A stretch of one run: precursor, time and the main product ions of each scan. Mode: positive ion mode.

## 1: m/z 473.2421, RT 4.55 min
- vs > 70 %: 417.1600
- m 10–30 %: 361.0975
- w ≤ 10 %: 147.0206	147.1169	165.0311	210.9922	229.0026	305.0349	361.1942

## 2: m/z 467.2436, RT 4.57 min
- vs > 70 %: 417.1567
- s 30–70 %: 467.2418
- m 10–30 %: 393.3680	411.3823	427.2525	429.2429
- w ≤ 10 %: 223.0506	229.0031	271.2065	279.1185	305.0377	335.1819	361.0923	429.3232	429.3874

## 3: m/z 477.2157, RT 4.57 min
- vs > 70 %: 417.1592
- s 30–70 %: 335.1768
- m 10–30 %: 271.2050	279.1141	361.0953	467.2435
- w ≤ 10 %: 59.0624	213.1618	215.1420	223.0520	241.0607	243.1738	305.0322	411.3835	427.2516	429.2442	477.2153

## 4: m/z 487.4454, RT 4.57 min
- vs > 70 %: 417.1585
- s 30–70 %: 279.1140	335.1776	361.0977
- m 10–30 %: 215.1423	223.0521	271.2062	305.0355	467.2473
- w ≤ 10 %: 59.0630	147.0203	147.1141	159.0801	213.1644	241.0631	243.1711	297.1248	343.0876	411.3814	429.2454	477.3725	487.4454

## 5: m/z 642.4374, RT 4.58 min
- vs > 70 %: 605.3137	625.4043
- s 30–70 %: 119.0857	417.1588	642.4331
- m 10–30 %: 335.1746	493.1917
- w ≤ 10 %: 223.0524	239.2368	241.0632	271.2005	279.1139	305.0289	361.0948	385.2909	399.1454	487.3423	487.4415	491.3463	505.3569	605.4554	625.3220

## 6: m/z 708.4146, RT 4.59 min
- vs > 70 %: 708.4120
- m 10–30 %: 88.1133	643.2921
- w ≤ 10 %: 605.3160	625.4064	626.4150	642.4362	643.4402	663.3679	706.1518

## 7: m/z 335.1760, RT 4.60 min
- vs > 70 %: 335.1786
- s 30–70 %: 271.2012
- m 10–30 %: 149.0224	213.1718	243.1693	279.0976
- w ≤ 10 %: 59.0690	136.0892	159.0818	169.0993	193.0504	205.0410	215.1354	223.0600	223.0663	281.1372	283.1516	300.1982

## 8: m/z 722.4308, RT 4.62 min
- vs > 70 %: 722.4253
- s 30–70 %: 621.3090
- m 10–30 %: 102.1284
- w ≤ 10 %: 101.1074	223.0521	271.2049	279.1144	335.1758	397.0602	433.1531	453.1228	509.1853	565.2483

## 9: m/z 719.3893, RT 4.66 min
- vs > 70 %: 679.3612
- s 30–70 %: 694.3961
- m 10–30 %: 579.5353
- w ≤ 10 %: 621.3131	691.3619	694.5352

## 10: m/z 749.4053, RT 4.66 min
- vs > 70 %: 679.3596	694.3978
- s 30–70 %: 719.2798
- m 10–30 %: 129.1024	579.5349
- w ≤ 10 %: 129.1366	509.1785	621.3079	691.3531	691.3746	694.5322	719.3870	719.4119	737.2975	749.3994

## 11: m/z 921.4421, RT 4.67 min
- vs > 70 %: 902.4951
- m 10–30 %: 503.1841	643.2894	717.4814	918.4562	921.4437
- w ≤ 10 %: 301.1400	621.3092	622.3126	623.3157	679.3638	695.5024	815.4604	831.4340

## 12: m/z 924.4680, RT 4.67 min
- vs > 70 %: 902.4899
- s 30–70 %: 643.2827	924.4658
- m 10–30 %: 503.1850	717.4810	918.4631	921.4434
- w ≤ 10 %: 301.1408	622.3063	623.3161	679.3533	695.4962	815.4566	831.4083	831.4451	837.4397	921.4879

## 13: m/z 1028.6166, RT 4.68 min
- vs > 70 %: 621.3069	902.4901
- s 30–70 %: 638.3351	924.4723
- m 10–30 %: 643.2858	717.4843	837.4501	918.4582	921.4537
- w ≤ 10 %: 301.1396	391.2799	503.1848	509.1918	565.2399	622.3063	623.3210	647.5095	695.5066	815.4803	831.4327	1028.6022

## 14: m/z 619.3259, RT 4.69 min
- vs > 70 %: 509.1853
- m 10–30 %: 223.0525	453.1274
- w ≤ 10 %: 241.0623	279.1161	297.1266	397.0587

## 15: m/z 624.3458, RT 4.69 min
- vs > 70 %: 509.1852
- s 30–70 %: 512.1927	568.2558
- m 10–30 %: 223.0519	453.1211	455.1261	456.1293	511.1925	567.2553
- w ≤ 10 %: 224.0554	225.0566	241.0623	271.2065	272.2079	273.2129	279.1141	280.1176	281.1194	336.1795	337.1844	397.0610	510.1877

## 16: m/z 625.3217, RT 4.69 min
- vs > 70 %: 512.1917	625.3177
- s 30–70 %: 509.1811	511.1927	568.2578
- m 10–30 %: 223.0513	224.0574	280.1169	337.1808	453.1227	455.1322	456.1339	567.2497	569.2569
- w ≤ 10 %: 225.0603	272.2118	279.1171	281.1184	336.1804	454.1242	510.1854	513.1859

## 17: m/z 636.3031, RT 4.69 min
- vs > 70 %: 624.3160
- s 30–70 %: 625.3240
- m 10–30 %: 509.1813	511.1966	512.1961	568.2534
- w ≤ 10 %: 223.0532	224.0550	225.0579	272.2083	280.1197	281.1241	455.1275	456.1264	510.2083	513.2039	567.2552	569.2532

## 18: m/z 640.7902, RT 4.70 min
- vs > 70 %: 623.3163
- s 30–70 %: 624.3211
- m 10–30 %: 511.1917	567.2527
- w ≤ 10 %: 223.0520	224.0555	280.1175	336.1793	337.1836	454.1265	455.1296	509.1840	510.1877	512.1947	566.2496	568.2556	622.3158	625.3186

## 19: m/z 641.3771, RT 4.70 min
- vs > 70 %: 624.3190
- m 10–30 %: 511.1917	512.1949	568.2584	623.3174
- w ≤ 10 %: 455.1279	456.1324	510.1885	567.2542

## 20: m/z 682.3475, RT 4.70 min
- vs > 70 %: 622.3143
- m 10–30 %: 510.1905	566.2527	621.3117	680.3700
- w ≤ 10 %: 279.1162	335.1785	336.1819	453.1248	454.1254	509.1859	565.2492

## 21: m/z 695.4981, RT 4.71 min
- vs > 70 %: 622.3152
- s 30–70 %: 510.1902	566.2524	695.5045
- m 10–30 %: 453.1230	454.1304	509.1892	621.3127
- w ≤ 10 %: 74.0988	223.0534	224.0557	271.2078	272.2113	279.1148	280.1202	335.1784	336.1843	397.0631	565.2501	580.5379	682.3751

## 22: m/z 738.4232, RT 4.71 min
- vs > 70 %: 622.3111	695.5002
- s 30–70 %: 510.1871	695.4052
- m 10–30 %: 118.1242	509.1860	566.2521	580.5410	621.3115	738.4296
- w ≤ 10 %: 118.0444	118.0869	223.0561	271.2097	279.1158	335.1814	336.1821	453.1203	454.1226	565.2504	680.3715	682.3876

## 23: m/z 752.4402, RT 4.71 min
- vs > 70 %: 132.1389
- s 30–70 %: 622.3105	695.5001	752.4413
- m 10–30 %: 510.1887	566.2532	695.4023	738.4178
- w ≤ 10 %: 132.1145	453.1216	454.1265	509.1830	565.2448	580.5331	580.5571	621.3135	680.3708	682.3706

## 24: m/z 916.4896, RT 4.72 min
- vs > 70 %: 621.3100	719.2786
- s 30–70 %: 638.3377
- m 10–30 %: 622.3131	695.5032	737.2928	752.4322
- w ≤ 10 %: 509.1860	510.1950	565.2462	566.2524	580.5394	695.4006	738.4111	779.3035	916.4866

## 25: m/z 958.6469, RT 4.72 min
- vs > 70 %: 621.3099
- s 30–70 %: 638.3359
- m 10–30 %: 338.3433	565.2451	719.2774	958.6421
- w ≤ 10 %: 509.1852	622.3085	695.4011	695.5045	737.3030	752.4467	779.3112	916.4928

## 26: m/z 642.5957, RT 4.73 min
- vs > 70 %: 625.3192
- m 10–30 %: 513.1948	569.2576
- w ≤ 10 %: 456.1377	511.1904	512.1921	568.2557	624.3156

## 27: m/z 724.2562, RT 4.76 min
- vs > 70 %: 708.4141
- m 10–30 %: 683.2271
- w ≤ 10 %: 102.1282	621.3082	622.3139	623.3130	724.2598

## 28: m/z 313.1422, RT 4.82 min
- vs > 70 %: 149.0218
- s 30–70 %: 91.0542
- m 10–30 %: 205.0848	313.1401
- w ≤ 10 %: 121.0328

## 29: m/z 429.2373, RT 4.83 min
- vs > 70 %: 149.0234
- s 30–70 %: 419.3156
- m 10–30 %: 275.1617	429.2383
- w ≤ 10 %: 59.0610	205.0885	293.1730	313.1559	337.2088	337.2417

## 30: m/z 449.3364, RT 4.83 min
- vs > 70 %: 59.0629
- s 30–70 %: 441.2994	449.3422
- m 10–30 %: 419.3150
- w ≤ 10 %: 149.0240	293.1728	337.2096	429.2341

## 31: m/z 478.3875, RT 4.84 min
- vs > 70 %: 458.4190
- s 30–70 %: 88.1128
- m 10–30 %: 325.3072	441.2978	449.3394	478.3856
- w ≤ 10 %: 59.0625	174.1474	419.3131

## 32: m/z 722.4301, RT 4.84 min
- vs > 70 %: 458.4196	722.4263
- s 30–70 %: 102.1275
- m 10–30 %: 325.3077	441.2960	478.3889
- w ≤ 10 %: 60.0824	174.1465	184.0718	307.1137	363.1664	419.2363	419.3128	429.2297	449.3286	449.3463	475.3051	478.2530	478.4598	492.3260	492.4000	621.3069

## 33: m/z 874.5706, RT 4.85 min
- vs > 70 %: 597.4872	722.4269
- s 30–70 %: 458.4152	874.5585
- m 10–30 %: 478.3839	722.5286	857.5093
- w ≤ 10 %: 59.0617	184.0734	313.2703	325.3065	363.1735	419.3154	441.2984	449.3415	475.2978	621.3074

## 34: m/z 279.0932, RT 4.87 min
- vs > 70 %: 149.0233
- m 10–30 %: 205.0860
- w ≤ 10 %: 121.0292

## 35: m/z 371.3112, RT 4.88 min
- vs > 70 %: 301.1404
- m 10–30 %: 149.0222	339.3363
- w ≤ 10 %: 59.0634	227.2227	339.2213	339.2421	339.2882

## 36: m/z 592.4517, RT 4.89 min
- vs > 70 %: 592.4517
- s 30–70 %: 413.2677
- m 10–30 %: 301.1404
- w ≤ 10 %: 339.3416	506.4203

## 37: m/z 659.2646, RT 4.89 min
- vs > 70 %: 621.3107
- m 10–30 %: 509.1851	565.2509	659.2662
- w ≤ 10 %: 223.0519	279.1148	335.1802	377.0915	453.1216	535.2350	591.2988	638.3347

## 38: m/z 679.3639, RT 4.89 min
- vs > 70 %: 679.3629
- m 10–30 %: 59.0632	621.3091
- w ≤ 10 %: 453.1235	509.1826	535.2388	565.2444	638.3369	659.2665	677.1936

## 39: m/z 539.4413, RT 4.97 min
- vs > 70 %: 391.2841	522.4111
- s 30–70 %: 149.0224	191.1046	477.3712
- m 10–30 %: 149.0950	206.1146	252.1216	279.1566	477.2298
- w ≤ 10 %: 59.0608	163.1103	167.0326	208.1305	234.1128	235.0957	261.1164	361.0923	442.3246	477.2686	477.3383	477.4096

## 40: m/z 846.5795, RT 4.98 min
- vs > 70 %: 413.2656
- s 30–70 %: 691.4166	846.5743
- m 10–30 %: 301.1413
- w ≤ 10 %: 59.0627	391.2815	477.3883	522.4180	539.4391	691.5117

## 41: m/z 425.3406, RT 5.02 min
- vs > 70 %: 354.3702
- s 30–70 %: 395.3881	412.2912	425.3457
- m 10–30 %: 395.2594	396.2695	412.3786	412.4253
- w ≤ 10 %: 59.0606	284.2933	292.9852	337.2238	363.3199	367.2747	376.3124	376.3481	395.2744	395.3699	396.2531	396.3468	396.3944	412.2507

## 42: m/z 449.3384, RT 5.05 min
- vs > 70 %: 59.0630
- s 30–70 %: 301.1388
- m 10–30 %: 366.2644	449.3371
- w ≤ 10 %: 149.0240	284.2962	366.3703

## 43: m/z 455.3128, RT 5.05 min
- vs > 70 %: 301.1402	449.3385	455.3112
- m 10–30 %: 366.2621	366.3696
- w ≤ 10 %: 59.0623	149.0252	205.0923	284.2890	284.3097	313.1653	313.3335	366.2205	366.2981	366.3991	414.2787	449.2658	449.3730	449.4364

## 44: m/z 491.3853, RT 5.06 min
- vs > 70 %: 59.0631	301.1419	449.3400	455.3109
- m 10–30 %: 366.2681	366.3793	414.2687	491.3797
- w ≤ 10 %: 101.1032	177.1273	279.0917	281.1722	284.3005	288.0871	301.1747	313.1444	357.3030	449.2504	453.8867	455.2363	474.3061	474.3289

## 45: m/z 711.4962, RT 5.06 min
- vs > 70 %: 675.5432	711.4947
- s 30–70 %: 184.0733
- m 10–30 %: 449.3359	455.3120
- w ≤ 10 %: 59.0623	301.1425	366.2634	366.3733	414.2764	491.3960	675.4057	675.4379

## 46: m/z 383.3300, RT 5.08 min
- vs > 70 %: 340.3564
- s 30–70 %: 383.3277
- m 10–30 %: 301.1403
- w ≤ 10 %: 339.2828	340.1833

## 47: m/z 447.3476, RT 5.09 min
- vs > 70 %: 413.2657
- m 10–30 %: 340.3578	383.3276
- w ≤ 10 %: 301.1427

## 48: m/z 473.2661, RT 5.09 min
- vs > 70 %: 413.2644
- m 10–30 %: 301.1407	340.3577	383.3309
- w ≤ 10 %: 59.0626	473.2690

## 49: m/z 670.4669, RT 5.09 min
- vs > 70 %: 413.2656
- m 10–30 %: 340.3566	383.3316
- w ≤ 10 %: 119.0866	301.1427	383.3544	385.2908	411.9586	429.3950	447.3051	447.3774	473.2547	473.2754	473.3619	501.3526	519.3638	519.3928	653.4250	653.4604	653.5158

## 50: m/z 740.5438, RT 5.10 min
- vs > 70 %: 413.2667
- s 30–70 %: 184.0731	702.5029
- m 10–30 %: 340.3544	383.3318	653.4625	702.5494
- w ≤ 10 %: 219.1703	239.2375	301.1463	350.3353	385.2905	473.2816	497.3767	501.3675	519.3599	519.3765	670.4785	670.5251	670.6004	702.4298	702.4661

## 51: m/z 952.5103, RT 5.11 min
- vs > 70 %: 952.5062
- m 10–30 %: 784.5019	865.4755
- w ≤ 10 %: 184.0724	383.3268	413.2647	519.3734	599.5026	643.4722	653.4374	653.4646	670.4744	670.5197	702.5176	702.5507	740.3914	740.4156	740.4554	740.4832	740.5414	740.6061	784.5814

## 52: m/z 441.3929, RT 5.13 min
- vs > 70 %: 149.0224
- s 30–70 %: 391.2818	433.3351
- m 10–30 %: 167.0345	279.1578
- w ≤ 10 %: 59.0628	87.0432	266.2543	275.1690	289.1937	307.1880	352.3591	353.3546	353.3747	417.1415	417.1610	417.1773	417.2363	417.3711	433.2345	433.3920	441.3885

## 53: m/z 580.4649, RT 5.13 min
- vs > 70 %: 149.0237	391.2871	433.3325
- s 30–70 %: 301.1378	441.2973
- m 10–30 %: 59.0626	275.1658	279.1606	302.1427	352.3586	353.3465	417.1639	433.2203	441.3149	441.3629	580.4654
- w ≤ 10 %: 133.0672	167.0256	289.1786	293.1656	302.1593	441.2729

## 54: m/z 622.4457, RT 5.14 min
- vs > 70 %: 301.1401	391.2813	433.3346
- s 30–70 %: 119.0848	149.0220	302.1463	510.1857	580.4603	605.4111
- m 10–30 %: 279.1630	293.1708	352.3560	413.3090	433.2964	441.2860	441.3087	509.1914	566.2579	580.2909	580.4846	580.5495	605.4505

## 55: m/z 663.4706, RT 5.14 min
- vs > 70 %: 622.3188
- s 30–70 %: 301.1393	433.3268
- m 10–30 %: 59.0614	279.1222	302.1482	391.2814	391.3023	417.1573	433.3593	441.2993	454.1299	510.1897	510.2079	566.2597	580.4651	580.5350	605.4234	622.3752	622.4177	622.4801
- w ≤ 10 %: 223.0503

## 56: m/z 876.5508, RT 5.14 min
- vs > 70 %: 876.5524
- s 30–70 %: 599.4994
- m 10–30 %: 184.0724
- w ≤ 10 %: 301.1439	302.1453	313.2689	391.2860	433.3348	441.2980	454.1304	510.1845	566.2528	605.3309	605.4289	622.3143	622.3788	622.4584	663.3814	663.4622	663.5270	817.4689	859.5369

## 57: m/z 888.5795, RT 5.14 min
- vs > 70 %: 876.5535
- s 30–70 %: 599.5002
- m 10–30 %: 184.0732
- w ≤ 10 %: 622.3147	663.4691	859.5320	888.5869

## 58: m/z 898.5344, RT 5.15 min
- vs > 70 %: 876.5510
- m 10–30 %: 599.5054	888.5793	898.5302
- w ≤ 10 %: 184.0723	313.2720	622.3124	693.4675	839.4548	859.5330

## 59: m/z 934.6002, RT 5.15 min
- vs > 70 %: 930.5261
- m 10–30 %: 745.5122	876.5518
- w ≤ 10 %: 207.9970	599.5055	723.5328	749.4285	843.4938	888.5720	898.5387

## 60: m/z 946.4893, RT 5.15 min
- vs > 70 %: 930.5293
- s 30–70 %: 876.5461
- m 10–30 %: 531.2184	745.5138	934.6359	946.4860
- w ≤ 10 %: 207.9981	471.2425	599.5021	723.5334	749.4350	843.4863	859.4507	888.5739	898.5426

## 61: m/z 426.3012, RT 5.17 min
- vs > 70 %: 149.0255	409.4059
- s 30–70 %: 409.2779	409.3898
- m 10–30 %: 59.0618	101.0578	135.1202	153.0698	251.1802
- w ≤ 10 %: 87.0477	88.1097	125.1246

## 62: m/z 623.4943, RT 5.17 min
- vs > 70 %: 623.4998
- m 10–30 %: 149.0240	409.2841
- w ≤ 10 %: 59.0625	81.0683	95.0902	119.0897	120.0929	149.0574	159.1028	209.1337	217.1480	233.1078	251.1153	251.1724	286.2554	391.3456	391.4057	409.3983	426.2745	426.3057	606.4301

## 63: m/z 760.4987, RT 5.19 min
- vs > 70 %: 701.5551
- m 10–30 %: 184.0718	702.5634	719.4567	760.5021
- w ≤ 10 %: 219.1745	619.4659	683.5464	702.4420	719.5459

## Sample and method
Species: Mus musculus
This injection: material: retinal tissue; time: 1 year old; genotype: Abca1/Abcg1 double knockout, rod specific
Dataset: Metabolomics Workbench ST000682 - GNPS - Retinal tissue knockout to study efflux of cholesterol (AGCA1/G1 double KO - TY and LysM cre) - part II
Tags: Metabolomics Workbench, ST000682, MS analysis
